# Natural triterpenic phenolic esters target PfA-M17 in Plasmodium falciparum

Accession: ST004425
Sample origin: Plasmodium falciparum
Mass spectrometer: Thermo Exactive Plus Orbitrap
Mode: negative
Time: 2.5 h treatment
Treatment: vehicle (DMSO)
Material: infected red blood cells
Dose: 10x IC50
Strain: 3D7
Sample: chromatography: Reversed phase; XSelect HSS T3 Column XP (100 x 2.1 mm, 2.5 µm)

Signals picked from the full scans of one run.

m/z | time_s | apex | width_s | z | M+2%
265.181 | 1261 | 7.2e5 | 5 | - | -
625.517 | 1261 | 6.6e5 | 4 | - | -
346.241 | 1262 | 4.0e6 | 5 | 1 | 8
640.528 | 1262 | 1.2e6 | 5 | 1 | -
390.249 | 1262 | 2.5e6 | 6 | 1 | -
325.185 | 1262 | 1.4e6 | 8 | 1 | -
389.252 | 1262 | 1.2e6 | 6 | 1 | 33
569.454 | 1262 | 8.8e5 | 5 | 1 | -
579.475 | 1262 | 7.4e5 | 6 | 1 | -
512.444 | 1262 | 6.8e5 | 17 | - | -
269.224 | 1264 | 1.3e6 | 5 | 1 | -
401.339 | 1264 | 7.5e5 | 7 | 1 | -
414.334 | 1264 | 7.0e5 | 6 | - | -
399.360 | 1264 | 1.4e6 | 9 | 1 | -
324.255 | 1264 | 8.7e5 | 6 | 1 | -
528.475 | 1264 | 6.6e5 | 7 | 1 | -
622.517 | 1264 | 6.1e5 | 8 | 1 | -
496.377 | 1264 | 5.5e5 | 8 | 1 | -
405.313 | 1264 | 5.4e5 | 7 | - | -
343.297 | 1265 | 1.3e6 | 5 | 1 | -
291.197 | 1265 | 5.8e5 | 6 | - | -
369.313 | 1266 | 7.7e5 | 6 | 1 | -
451.355 | 1266 | 7.5e5 | 11 | - | -
375.287 | 1266 | 7.0e5 | 6 | - | -
338.290 | 1267 | 2.8e6 | 12 | - | -
373.263 | 1267 | 2.3e6 | 7 | - | -
374.266 | 1267 | 9.9e5 | 6 | - | -
448.308 | 1267 | 5.5e5 | 5 | - | -
425.339 | 1268 | 1.1e6 | 7 | 1 | -
544.269 | 1268 | 5.7e5 | 5 | - | -
464.363 | 1268 | 1.7e6 | 7 | 1 | 27
387.324 | 1268 | 9.0e5 | 6 | - | -
492.407 | 1268 | 7.8e5 | 11 | 1 | -
355.297 | 1269 | 4.0e6 | 11 | 1 | -
488.408 | 1269 | 1.5e6 | 7 | 1 | -
399.304 | 1269 | 1.4e6 | 12 | - | -
367.297 | 1269 | 1.3e6 | 5 | 1 | -
474.397 | 1269 | 6.1e5 | 5 | - | -
468.381 | 1269 | 6.0e5 | 10 | - | -
457.366 | 1269 | 5.6e5 | 16 | - | -
520.269 | 1269 | 5.1e5 | 5 | - | -
751.669 | 1269 | 4.9e5 | 5 | 1 | -
334.240 | 1269 | 3.1e6 | 5 | 1 | -
475.393 | 1269 | 2.7e6 | 5 | 1 | -
399.323 | 1269 | 2.4e6 | 7 | 1 | -
336.255 | 1269 | 1.3e6 | 5 | 1 | -
621.533 | 1269 | 1.2e6 | 6 | 1 | -
519.400 | 1269 | 8.9e5 | 5 | 1 | -
639.544 | 1269 | 7.2e5 | 5 | 1 | -
380.281 | 1269 | 6.9e5 | 6 | - | -
697.622 | 1269 | 6.2e5 | 4 | 1 | -
625.528 | 1269 | 5.8e5 | 5 | 1 | -
712.633 | 1269 | 5.8e5 | 4 | 1 | -
469.365 | 1270 | 3.5e6 | 13 | 1 | 5
567.486 | 1270 | 1.5e6 | 4 | 1 | -
428.350 | 1270 | 1.4e6 | 6 | 1 | -
344.260 | 1270 | 1.2e6 | 5 | 1 | 82
388.268 | 1270 | 5.9e5 | 5 | - | -
425.303 | 1271 | 4.5e6 | 5 | 1 | 4
384.276 | 1271 | 2.6e6 | 5 | 1 | -
365.282 | 1271 | 1.5e6 | 8 | 1 | -
389.265 | 1271 | 1.2e6 | 5 | 1 | 17
445.321 | 1271 | 6.5e5 | 10 | 1 | -
369.277 | 1272 | 2.4e6 | 6 | 1 | -
429.298 | 1272 | 1.9e6 | 6 | 1 | -
485.360 | 1273 | 8.1e5 | 30 | 1 | -
624.533 | 1273 | 6.2e5 | 5 | - | -
405.253 | 1273 | 5.3e5 | 5 | - | -
311.223 | 1273 | 6.5e5 | 5 | - | -
376.263 | 1275 | 3.1e6 | 5 | 1 | 33
443.386 | 1275 | 2.0e6 | 6 | 1 | -
430.282 | 1275 | 1.9e6 | 6 | 1 | -
411.360 | 1275 | 9.0e5 | 27 | 1 | -
332.226 | 1275 | 7.1e5 | 5 | - | -
428.339 | 1275 | 6.8e5 | 5 | 1 | 23
447.337 | 1275 | 7.7e5 | 7 | 1 | 23
909.551 | 1275 | 5.7e5 | 49 | 1 | -
442.366 | 1275 | 5.3e5 | 10 | - | -
567.439 | 1275 | 5.0e5 | 6 | 1 | -
632.174 | 1276 | 4.3e6 | 9 | 1 | 8
646.190 | 1276 | 2.8e6 | 8 | 1 | 8
471.381 | 1276 | 1.8e6 | 8 | 1 | -
672.190 | 1276 | 5.9e5 | 10 | 1 | -
493.329 | 1276 | 4.8e5 | 7 | - | -
399.360 | 1276 | 9.7e5 | 6 | 1 | -
443.306 | 1276 | 9.4e5 | 5 | 1 | 26
465.334 | 1277 | 3.6e6 | 6 | 1 | -
486.392 | 1278 | 2.4e6 | 27 | - | -
525.428 | 1278 | 2.1e6 | 37 | 1 | -
393.313 | 1278 | 7.9e5 | 9 | 1 | -
438.360 | 1278 | 5.8e5 | 7 | 1 | -
432.385 | 1279 | 8.9e5 | 10 | 1 | -
470.361 | 1279 | 7.9e5 | 6 | 1 | -
377.282 | 1279 | 7.5e5 | 7 | 1 | -
337.206 | 1279 | 7.3e5 | 4 | - | -
368.281 | 1279 | 7.0e5 | 12 | - | -
568.507 | 1280 | 1.8e6 | 14 | 1 | 7
399.287 | 1280 | 1.8e6 | 6 | 1 | -
319.228 | 1281 | 3.7e6 | 10 | 1 | -
431.313 | 1281 | 1.4e6 | 6 | 1 | -
404.306 | 1281 | 1.1e6 | 5 | - | -
474.397 | 1281 | 1.1e6 | 7 | - | -
428.350 | 1281 | 1.0e6 | 6 | 1 | -
519.400 | 1281 | 8.6e5 | 7 | 1 | -
487.396 | 1281 | 6.9e5 | 29 | - | -
475.393 | 1282 | 4.2e6 | 7 | - | -
373.263 | 1282 | 6.2e5 | 7 | 1 | -
290.177 | 1282 | 6.1e5 | 5 | - | -
407.329 | 1284 | 2.2e6 | 6 | 1 | -
526.460 | 1284 | 2.0e6 | 8 | 1 | -
476.397 | 1284 | 1.1e6 | 7 | - | -
433.309 | 1284 | 9.9e5 | 6 | 1 | -
439.355 | 1284 | 6.3e5 | 8 | 1 | -
339.200 | 1284 | 5.8e5 | 7 | - | -
423.323 | 1284 | 2.9e6 | 7 | 1 | -
334.241 | 1285 | 1.2e6 | 10 | 1 | -
727.597 | 1285 | 8.1e5 | 4 | 1 | -
412.320 | 1285 | 7.9e5 | 5 | 1 | -
769.680 | 1285 | 4.9e6 | 5 | 1 | 13
628.528 | 1285 | 2.2e6 | 4 | 1 | -
442.318 | 1285 | 1.2e6 | 6 | 1 | -
401.339 | 1285 | 9.4e5 | 6 | 1 | -
471.345 | 1285 | 4.8e5 | 7 | - | -
495.345 | 1286 | 1.3e6 | 6 | 1 | -
522.284 | 1286 | 1.2e6 | 5 | 1 | -
443.350 | 1286 | 2.7e6 | 6 | 1 | 6
445.329 | 1286 | 9.2e5 | 6 | 1 | -
529.387 | 1286 | 6.0e5 | 6 | 1 | -
582.450 | 1287 | 4.0e6 | 6 | 1 | 6
401.303 | 1287 | 3.0e6 | 10 | 1 | 5
473.324 | 1287 | 1.4e6 | 6 | 1 | -
418.292 | 1287 | 1.1e6 | 6 | - | -
483.274 | 1287 | 9.9e5 | 5 | 1 | -
346.239 | 1288 | 8.9e5 | 6 | 1 | -
515.407 | 1288 | 5.6e5 | 6 | 1 | -
580.507 | 1288 | 1.2e6 | 31 | 1 | -
582.523 | 1288 | 1.1e6 | 40 | 1 | -
681.591 | 1288 | 6.6e5 | 76 | 1 | -
360.276 | 1288 | 5.3e5 | 6 | - | -
297.244 | 1288 | 5.3e5 | 6 | - | -
386.292 | 1289 | 1.1e6 | 8 | 1 | -
457.402 | 1289 | 1.1e6 | 6 | 1 | -
339.302 | 1290 | 4.8e5 | 6 | - | -
481.366 | 1290 | 7.3e5 | 12 | 1 | -
349.250 | 1290 | 6.6e5 | 6 | 1 | -
411.324 | 1292 | 3.5e6 | 6 | 1 | -
783.696 | 1292 | 1.6e6 | 5 | 1 | 13
346.261 | 1292 | 1.5e6 | 7 | 1 | 8
359.292 | 1293 | 2.9e6 | 10 | 1 | -
383.292 | 1293 | 9.3e5 | 9 | 1 | -
532.420 | 1293 | 9.9e5 | 7 | - | -
488.413 | 1294 | 3.4e6 | 6 | - | -
533.416 | 1294 | 1.9e6 | 7 | 1 | 5
855.789 | 1294 | 1.9e6 | 5 | 1 | 13
441.370 | 1294 | 1.2e6 | 7 | 1 | -
438.359 | 1294 | 1.0e6 | 7 | 1 | -
503.425 | 1294 | 7.0e5 | 5 | 1 | -
254.249 | 1294 | 3.0e6 | 6 | 1 | -
455.386 | 1294 | 1.5e6 | 35 | 1 | -
299.271 | 1294 | 8.2e5 | 10 | 1 | -
272.224 | 1295 | 2.7e6 | 5 | 1 | -
469.438 | 1296 | 2.9e6 | 7 | 1 | 4
531.456 | 1297 | 4.8e5 | 7 | 1 | -
522.285 | 1297 | 1.3e6 | 5 | 1 | -
373.272 | 1297 | 9.6e5 | 5 | 1 | 19
669.628 | 1297 | 6.4e5 | 23 | 1 | -
338.271 | 1298 | 1.1e6 | 6 | 1 | -
398.292 | 1298 | 5.8e5 | 7 | 1 | -
266.213 | 1298 | 5.2e5 | 7 | - | -
528.476 | 1298 | 5.8e5 | 7 | 1 | -
500.372 | 1298 | 4.9e5 | 9 | 1 | -
455.423 | 1299 | 1.1e6 | 5 | 1 | -
286.239 | 1299 | 1.1e6 | 6 | 1 | -
379.298 | 1299 | 6.5e5 | 7 | 1 | -
509.289 | 1299 | 5.2e5 | 8 | 1 | -
459.309 | 1299 | 8.8e5 | 6 | 1 | -
474.397 | 1301 | 1.0e6 | 5 | - | -
519.400 | 1301 | 8.2e5 | 6 | 1 | -
469.402 | 1301 | 6.9e5 | 13 | 1 | -
475.393 | 1301 | 3.9e6 | 5 | 1 | 4
415.355 | 1301 | 1.7e6 | 6 | 1 | -
428.314 | 1302 | 2.8e6 | 6 | 1 | -
435.324 | 1302 | 6.5e5 | 7 | 1 | -
432.385 | 1303 | 8.5e5 | 9 | 1 | -
340.250 | 1303 | 6.2e5 | 6 | 1 | -
346.241 | 1304 | 1.8e6 | 5 | 1 | -
337.287 | 1305 | 3.3e6 | 14 | 1 | -
399.305 | 1305 | 5.4e5 | 11 | - | -
385.345 | 1306 | 2.2e6 | 6 | 1 | -
485.361 | 1306 | 1.8e6 | 6 | 1 | -
457.402 | 1306 | 1.6e6 | 8 | 1 | 11
272.224 | 1306 | 1.3e6 | 5 | 1 | -
427.319 | 1306 | 7.7e5 | 9 | 1 | -
570.523 | 1306 | 7.3e5 | 21 | 1 | -
365.282 | 1306 | 7.3e5 | 6 | 1 | -
425.303 | 1307 | 9.6e5 | 6 | 1 | -
317.251 | 1307 | 9.7e5 | 8 | 1 | -
582.379 | 1307 | 9.5e5 | 11 | 1 | -
385.308 | 1307 | 9.4e5 | 7 | 1 | -
382.297 | 1307 | 7.4e5 | 6 | 1 | -
